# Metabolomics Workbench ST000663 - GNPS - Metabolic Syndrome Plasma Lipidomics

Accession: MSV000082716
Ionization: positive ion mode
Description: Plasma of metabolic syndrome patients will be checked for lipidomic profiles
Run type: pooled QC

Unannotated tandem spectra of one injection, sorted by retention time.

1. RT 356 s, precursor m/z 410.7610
<peaks>
86.0978  3.0
149.0250  12.3
150.0268  4.8
150.0417  1.6
162.9470  8.8
163.0145  4.2
166.0647  1.1
168.0457  4.3
181.0166  1.2
239.1470  2.7
317.1805  1.6
319.1959  100.0
320.1988  1.6
337.2047  22.5
393.3022  6.6
393.3259  3.5
410.7629  21.1
</peaks>

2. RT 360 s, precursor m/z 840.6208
<peaks>
184.0735  12.2
782.5649  100.0
840.6204  19.2
</peaks>

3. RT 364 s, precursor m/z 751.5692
<peaks>
184.0716  1.4
476.3132  3.4
477.2994  0.8
478.3266  3.3
479.3236  0.9
502.3282  0.8
522.5183  1.4
549.4849  1.7
568.5034  14.5
599.5064  4.0
611.8591  0.8
623.4020  1.4
692.4952  20.7
721.9901  1.0
724.5588  1.7
725.0575  1.0
730.5649  0.6
751.5645  100.0
</peaks>

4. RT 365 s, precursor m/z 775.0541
<peaks>
184.0735  9.7
337.2716  1.6
463.8028  1.6
478.3295  4.6
496.3638  5.0
504.3497  4.4
522.5152  1.7
526.3212  1.5
550.3241  6.5
610.9500  1.4
623.4928  1.5
646.9293  3.4
708.4591  1.6
716.5722  2.4
732.5365  2.8
755.5375  3.6
762.8666  1.6
775.0504  100.0
</peaks>

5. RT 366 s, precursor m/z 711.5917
<peaks>
184.0697  1.3
522.5233  3.8
522.5443  0.9
528.4976  0.6
528.5308  15.7
570.4903  1.3
652.5202  30.0
711.5966  100.0
</peaks>

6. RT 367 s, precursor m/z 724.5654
<peaks>
184.0748  1.0
256.2628  0.5
434.2654  0.6
463.8030  1.2
504.4877  0.7
504.5052  0.6
522.5238  21.4
523.5353  0.7
583.4843  1.0
665.4702  1.1
665.5143  1.6
684.4636  3.6
695.0261  6.9
722.2421  1.5
724.5623  100.0
</peaks>

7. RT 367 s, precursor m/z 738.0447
<peaks>
184.0742  5.4
463.8087  3.1
476.3131  7.4
476.3370  1.7
477.3145  1.7
478.3298  4.6
522.5249  4.8
522.5431  1.5
549.4882  7.0
580.3963  2.8
609.9158  1.8
609.9448  2.2
610.9501  1.3
638.2703  2.9
640.4367  1.5
684.4585  2.5
735.6529  3.1
738.0496  100.0
</peaks>

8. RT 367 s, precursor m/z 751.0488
<peaks>
86.0988  1.3
163.0717  4.2
184.0771  22.7
476.3231  6.3
478.3294  1.6
522.5307  8.1
567.4706  3.5
599.5115  1.8
684.4572  5.7
684.4849  7.6
705.5901  1.9
724.5612  10.8
731.2421  3.9
751.0539  100.0
</peaks>

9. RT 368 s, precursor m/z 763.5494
<peaks>
184.0728  7.1
444.2143  2.3
463.7954  3.1
476.3170  2.8
478.3303  3.5
503.3176  3.0
522.5349  2.9
523.5224  3.3
599.4995  4.0
622.4991  4.4
634.9371  1.8
684.4561  1.9
704.4742  1.9
705.5862  14.8
720.4697  6.9
734.0212  1.5
736.5566  2.0
763.5474  100.0
</peaks>

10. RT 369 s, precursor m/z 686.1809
<peaks>
207.0305  4.9
223.0636  16.3
225.0425  2.6
266.9987  10.7
268.9740  1.5
281.0502  34.6
285.0149  2.5
297.0806  15.2
299.0618  5.5
341.0182  6.2
355.0703  97.6
359.0253  1.3
371.1010  68.8
373.0794  8.9
429.0881  17.8
447.0999  4.0
669.1553  3.1
686.1824  100.0
</peaks>

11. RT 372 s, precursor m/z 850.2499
<peaks>
221.0842  2.2
223.0636  6.5
266.9984  6.4
281.0509  16.0
297.0819  7.0
299.0619  3.6
341.0183  18.0
355.0706  73.5
359.0280  3.6
371.1017  56.2
415.0377  3.8
429.0891  29.0
445.1203  33.2
503.1065  10.9
519.1382  6.1
577.1256  5.1
815.2130  25.8
850.2506  100.0
</peaks>

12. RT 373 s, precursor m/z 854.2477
<peaks>
283.0484  3.7
343.0155  4.4
355.0711  9.4
356.0698  9.0
357.0674  18.7
358.0688  6.4
359.0669  5.4
371.1006  7.2
372.1022  6.3
373.1000  14.0
374.0997  5.3
375.0971  4.2
431.0847  7.0
447.1179  8.3
448.1181  4.1
449.1157  3.7
819.2107  16.6
854.2488  100.0
</peaks>

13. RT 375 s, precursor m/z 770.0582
<peaks>
146.9813  3.8
184.0732  52.8
185.0761  5.8
478.3287  5.9
502.3280  15.4
503.3306  3.1
575.4992  6.0
576.5079  3.3
597.4875  15.7
598.4829  7.7
721.4796  17.3
722.4848  11.8
758.5681  100.0
759.5692  61.3
760.5782  12.5
761.5741  9.7
762.5797  5.2
770.0557  29.3
</peaks>

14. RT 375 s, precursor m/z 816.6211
<peaks>
184.0729  14.8
758.5673  100.0
816.6141  19.0
</peaks>

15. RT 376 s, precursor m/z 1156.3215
<peaks>
184.0727  8.5
185.0759  1.4
758.5681  67.4
759.5703  100.0
760.5741  65.6
761.5749  22.5
762.5834  2.8
777.5381  1.8
1156.3236  62.6
</peaks>

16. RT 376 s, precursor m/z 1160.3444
<peaks>
184.0733  12.9
721.4673  3.9
758.5659  67.6
759.5666  25.3
759.5962  3.3
760.5713  20.4
766.5831  4.0
767.5835  9.8
768.5952  17.1
769.5617  4.6
769.5952  14.8
770.5721  15.7
770.6037  4.2
780.5452  85.5
781.5534  11.4
782.5690  34.4
804.5466  28.1
1160.3337  100.0
</peaks>

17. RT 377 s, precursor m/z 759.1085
<peaks>
86.0979  4.6
125.0001  10.3
166.0622  1.7
184.0730  100.0
184.9620  3.1
185.0735  1.7
478.3284  1.2
496.3387  3.2
502.3276  1.5
575.5013  1.4
756.1342  6.8
757.6010  1.3
</peaks>

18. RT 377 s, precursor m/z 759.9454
<peaks>
60.0833  1.1
86.0975  4.7
124.9998  11.5
166.0620  2.0
184.0728  100.0
184.8494  4.5
184.8645  2.2
184.9619  5.7
185.0752  38.8
185.8663  1.1
186.1600  1.2
479.3322  1.3
496.3379  2.3
497.3415  4.2
502.3254  1.1
503.3294  2.0
576.5009  2.8
757.1362  16.6
</peaks>

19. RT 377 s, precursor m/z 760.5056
<peaks>
86.0975  2.1
124.9999  4.5
184.0728  100.0
185.0758  41.3
186.0776  17.2
497.3434  1.3
758.1328  6.2
</peaks>

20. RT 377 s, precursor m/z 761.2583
<peaks>
86.0975  2.6
124.9998  4.0
184.0732  100.0
185.0760  28.7
186.0770  13.3
758.1531  1.3
759.5587  1.3
</peaks>

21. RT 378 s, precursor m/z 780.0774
<peaks>
124.9997  1.5
184.0723  53.4
185.0750  3.8
479.3300  1.1
502.3245  3.6
575.5007  1.9
597.4796  3.1
721.4588  2.7
758.5646  100.0
759.5653  50.4
760.5778  18.6
</peaks>

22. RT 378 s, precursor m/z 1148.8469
<peaks>
184.0728  5.3
502.3322  1.5
597.4902  1.1
598.5024  1.4
721.4747  3.1
722.4632  1.3
722.4935  1.3
746.5526  2.2
747.5590  1.6
758.5654  100.0
759.5695  20.6
773.5788  1.1
780.5480  55.6
781.5526  25.1
782.5662  2.2
1145.1257  1.5
</peaks>

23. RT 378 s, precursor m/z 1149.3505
<peaks>
184.0720  7.8
478.3258  1.5
502.3326  2.4
597.4819  1.3
721.4701  2.5
721.5447  1.1
722.4738  1.2
746.5779  1.5
758.5657  100.0
759.5673  22.5
760.5673  6.3
780.5487  29.3
781.5503  28.6
782.5609  43.3
</peaks>

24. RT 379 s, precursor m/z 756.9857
<peaks>
124.9989  3.0
184.0729  100.0
185.0751  8.8
186.0782  2.2
575.5060  5.2
</peaks>

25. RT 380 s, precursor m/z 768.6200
<peaks>
184.0732  23.9
185.0762  2.2
327.2895  1.7
579.5327  100.0
751.5463  6.5
758.5663  18.8
759.5695  39.0
760.5724  31.6
761.5751  9.3
</peaks>

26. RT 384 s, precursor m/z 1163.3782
<peaks>
184.0727  7.9
746.5609  1.0
747.5723  2.0
748.5776  1.5
758.5665  50.2
759.5715  6.5
760.5844  1.9
780.5637  1.3
781.5554  1.7
783.5712  2.4
784.5823  100.0
785.5858  6.5
786.5955  2.3
806.5618  1.2
808.5840  1.6
809.5723  1.4
</peaks>

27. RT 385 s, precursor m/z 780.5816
<peaks>
146.9806  4.9
184.0732  70.1
575.5031  10.4
597.4854  43.7
721.4778  61.0
758.5676  100.0
759.5722  57.3
778.0200  5.0
</peaks>

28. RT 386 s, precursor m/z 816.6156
<peaks>
184.0737  15.6
675.5198  1.0
754.4807  1.3
758.5685  100.0
816.6035  36.1
</peaks>

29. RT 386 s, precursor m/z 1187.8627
<peaks>
184.0724  5.9
502.3205  2.4
747.4894  4.1
759.5650  2.6
772.5860  3.9
780.5560  2.3
784.5806  52.2
785.5859  26.5
786.5862  2.2
795.5671  2.7
806.5656  53.0
807.5671  21.4
808.5837  3.2
809.5715  2.6
809.5981  2.0
831.5629  4.9
1184.0278  2.6
1187.8586  100.0
</peaks>

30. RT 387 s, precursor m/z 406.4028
<peaks>
95.0884  11.7
121.1056  1.3
133.0643  2.6
177.1619  3.1
207.0268  1.7
223.0598  12.8
223.0660  5.1
281.0502  9.6
297.0798  9.9
320.1963  4.1
371.3677  22.1
388.3846  8.5
389.1368  4.5
389.3025  2.3
406.4064  100.0
</peaks>

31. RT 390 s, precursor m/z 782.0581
<peaks>
146.9812  9.8
184.0725  100.0
502.3277  14.7
575.4999  17.1
576.4900  15.5
597.4658  9.9
598.4854  61.1
625.5070  9.7
694.5050  12.2
722.4807  58.1
731.5958  21.9
731.6200  16.2
734.5777  13.1
735.5620  9.4
753.5882  33.4
755.5938  12.7
759.5644  20.2
760.5842  10.1
</peaks>

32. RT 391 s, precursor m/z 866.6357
<peaks>
184.0722  13.3
805.9918  1.2
806.5415  4.0
808.5831  100.0
822.5202  1.6
866.6358  21.9
</peaks>

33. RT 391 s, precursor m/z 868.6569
<peaks>
184.0726  12.7
767.5729  2.6
808.5191  1.1
810.5966  100.0
868.6507  20.8
</peaks>

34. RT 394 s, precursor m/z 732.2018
<peaks>
86.0976  1.9
124.9998  3.0
184.0733  100.0
713.5955  2.7
729.2596  1.3
</peaks>

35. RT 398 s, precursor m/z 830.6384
<peaks>
184.0731  12.6
743.5800  3.6
772.5821  100.0
830.6336  20.0
</peaks>

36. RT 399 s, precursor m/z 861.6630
<peaks>
184.0730  25.8
355.0764  1.0
430.0889  1.1
478.3275  1.3
489.3500  0.9
580.5429  0.9
674.5270  0.9
743.5746  0.9
744.5697  2.6
744.6022  2.5
760.5820  60.5
762.5820  2.7
773.5745  1.5
774.5881  5.0
817.5052  1.7
817.5417  6.0
826.2468  16.8
861.6548  100.0
</peaks>

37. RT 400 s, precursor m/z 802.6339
<peaks>
184.0725  17.3
742.2130  1.2
744.5901  100.0
760.5864  5.1
792.6017  1.1
802.6265  22.3
</peaks>

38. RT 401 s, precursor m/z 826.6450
<peaks>
184.0726  15.3
577.5134  4.3
583.5360  1.9
707.5069  1.1
707.5322  2.0
766.4611  2.2
766.5886  34.9
767.5361  1.6
768.5869  100.0
794.5648  1.2
</peaks>

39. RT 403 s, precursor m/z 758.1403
<peaks>
86.0982  1.5
124.9993  2.9
184.0731  100.0
739.6079  3.2
</peaks>

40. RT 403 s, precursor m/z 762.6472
<peaks>
86.0976  1.7
124.9995  3.7
184.0732  100.0
185.0760  42.6
186.0773  18.3
760.1367  7.7
</peaks>

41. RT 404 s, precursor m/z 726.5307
<peaks>
203.1825  1.2
281.2821  1.3
331.2849  1.1
337.2756  4.8
361.2763  9.7
362.2786  15.4
363.2769  5.3
363.2969  2.3
364.2616  5.1
365.2645  7.6
366.2693  3.8
390.2708  2.9
484.2696  1.9
486.2935  1.1
584.5085  2.6
585.5198  29.5
724.2028  2.3
726.5366  100.0
</peaks>

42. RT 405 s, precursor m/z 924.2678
<peaks>
221.0835  2.8
223.0635  5.6
266.9986  6.6
281.0516  14.6
297.0826  6.1
299.0625  3.4
341.0185  19.7
355.0703  62.5
359.0284  4.1
371.1016  65.4
415.0372  3.5
429.0887  57.1
445.1199  40.8
503.1061  9.8
519.1389  8.7
651.1450  3.4
889.2317  32.6
924.2677  100.0
</peaks>

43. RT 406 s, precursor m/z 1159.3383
<peaks>
184.0723  3.1
478.3298  1.4
504.3417  1.3
760.5844  19.0
760.6314  2.1
761.5873  23.2
762.5907  15.0
763.5933  4.5
770.6129  2.3
771.5953  1.0
782.5775  1.2
784.5966  1.2
786.6007  2.0
786.6316  1.4
787.6067  2.0
808.5807  1.1
1155.6012  1.0
1159.3521  100.0
</peaks>

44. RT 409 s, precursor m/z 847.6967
<peaks>
184.0733  15.6
185.0769  2.3
749.5076  2.3
760.5813  100.0
786.5974  1.4
787.6001  1.8
788.6066  5.9
788.6328  2.7
789.6102  33.3
793.6708  1.5
808.5363  1.0
809.5828  2.6
810.5742  1.1
825.5656  2.2
847.6902  4.1
</peaks>

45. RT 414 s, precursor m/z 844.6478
<peaks>
184.0734  12.1
786.5989  100.0
844.6487  14.5
</peaks>

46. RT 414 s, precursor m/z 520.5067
<peaks>
252.2736  5.3
264.2657  86.2
282.2770  9.4
502.4943  15.1
520.5047  100.0
</peaks>

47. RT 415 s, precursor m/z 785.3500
<peaks>
124.9954  2.8
184.0724  100.0
185.0680  2.2
185.0899  6.8
524.3813  1.9
750.5182  4.5
766.5908  4.6
782.5455  11.6
783.5865  13.9
</peaks>

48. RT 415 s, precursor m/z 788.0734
<peaks>
86.0974  3.2
124.9997  6.7
184.0727  100.0
185.0755  29.6
524.3680  1.2
525.3699  1.6
785.0731  7.6
</peaks>

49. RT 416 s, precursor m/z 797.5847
<peaks>
146.9817  1.2
184.0726  42.4
185.0753  5.2
186.0754  2.4
502.3270  5.4
506.3607  1.6
603.5317  2.8
625.5142  10.5
627.5306  1.1
628.5323  3.0
749.5085  12.7
786.5950  100.0
787.5991  25.5
788.6052  32.2
789.6072  23.8
790.6147  12.8
791.6146  1.1
</peaks>

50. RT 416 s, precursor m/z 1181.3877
<peaks>
184.0716  9.1
185.0783  1.5
756.5838  1.9
786.5999  74.5
787.6031  100.0
788.5994  78.9
789.6087  22.6
790.6117  2.2
808.5843  1.4
</peaks>

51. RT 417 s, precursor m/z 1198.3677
<peaks>
184.0724  4.1
185.0752  0.7
506.3600  0.9
786.5983  38.5
787.5991  61.1
788.6046  38.5
789.6068  10.9
790.6108  1.7
805.5693  2.6
824.6009  0.7
1198.3695  100.0
</peaks>

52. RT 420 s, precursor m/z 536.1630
<peaks>
147.0659  8.1
149.0456  3.8
207.0337  6.2
221.0886  10.5
248.9955  3.3
265.0111  2.5
265.0260  3.7
281.0497  68.7
299.0629  14.6
326.9693  27.3
341.0162  12.1
344.9777  1.9
359.0266  3.9
415.0422  25.5
503.1032  43.4
519.1431  34.4
519.1826  4.7
536.1682  100.0
</peaks>

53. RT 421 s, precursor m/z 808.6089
<peaks>
146.9809  8.3
184.0725  18.9
603.5317  19.2
625.5150  77.2
749.5063  100.0
786.5981  14.4
787.5955  9.4
</peaks>

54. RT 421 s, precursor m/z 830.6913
<peaks>
184.0736  26.8
185.0760  3.5
300.2895  0.6
470.1627  0.6
603.5443  1.3
603.5590  1.1
625.5280  0.7
711.5289  0.7
754.4335  1.2
771.5382  0.7
772.5800  4.1
772.6157  2.2
772.6570  0.7
786.6055  4.7
800.5316  1.0
800.5692  1.9
830.6801  100.0
</peaks>

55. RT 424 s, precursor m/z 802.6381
<peaks>
184.0727  41.7
185.0759  5.3
186.0775  1.1
442.2981  1.6
603.5247  1.9
683.4900  2.3
742.5724  7.2
743.5445  1.4
744.5866  100.0
774.6088  2.6
775.6094  1.8
786.5918  5.1
787.5942  2.1
796.6132  2.7
800.6211  1.8
</peaks>

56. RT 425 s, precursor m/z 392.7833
<peaks>
58.0756  1.1
71.0906  5.1
72.0903  1.9
93.0340  1.1
113.1309  1.2
121.0236  4.1
149.0237  100.0
150.0265  47.8
167.0343  17.5
168.0372  6.3
262.1467  4.6
279.1501  3.1
280.1606  5.6
295.1973  14.0
392.7841  1.5
</peaks>

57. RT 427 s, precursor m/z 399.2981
<peaks>
59.0625  3.9
136.9325  6.0
162.9415  16.2
180.9566  5.7
199.0746  7.2
256.9696  40.8
274.9646  7.0
274.9759  14.1
299.1615  29.4
338.9661  100.0
338.9923  14.1
344.7855  14.2
381.3216  16.6
399.2956  60.2
</peaks>

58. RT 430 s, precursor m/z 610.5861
<peaks>
59.0628  23.5
252.2658  1.7
264.2701  14.4
282.2888  2.9
313.2569  1.9
337.2719  2.4
339.2795  1.6
355.0739  4.3
400.9633  0.9
534.4985  1.0
534.5328  1.5
575.4907  5.2
610.5882  100.0
</peaks>

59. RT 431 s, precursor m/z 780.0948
<peaks>
184.0738  3.6
389.3035  11.4
390.2767  3.7
390.3070  17.4
391.2735  3.4
490.8335  5.5
492.3560  2.4
534.5060  7.7
534.5285  9.6
552.5340  5.5
615.4142  3.5
638.5507  9.5
644.9597  5.1
720.5527  4.0
744.6250  2.9
762.6255  4.1
774.5933  2.4
780.0928  100.0
</peaks>

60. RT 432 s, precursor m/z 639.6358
<peaks>
88.1132  46.0
264.2690  45.8
284.2668  5.6
311.2902  7.9
516.5093  2.5
534.5176  35.6
534.5441  7.7
552.5250  13.1
622.2950  16.7
622.3219  16.7
639.6393  100.0
</peaks>
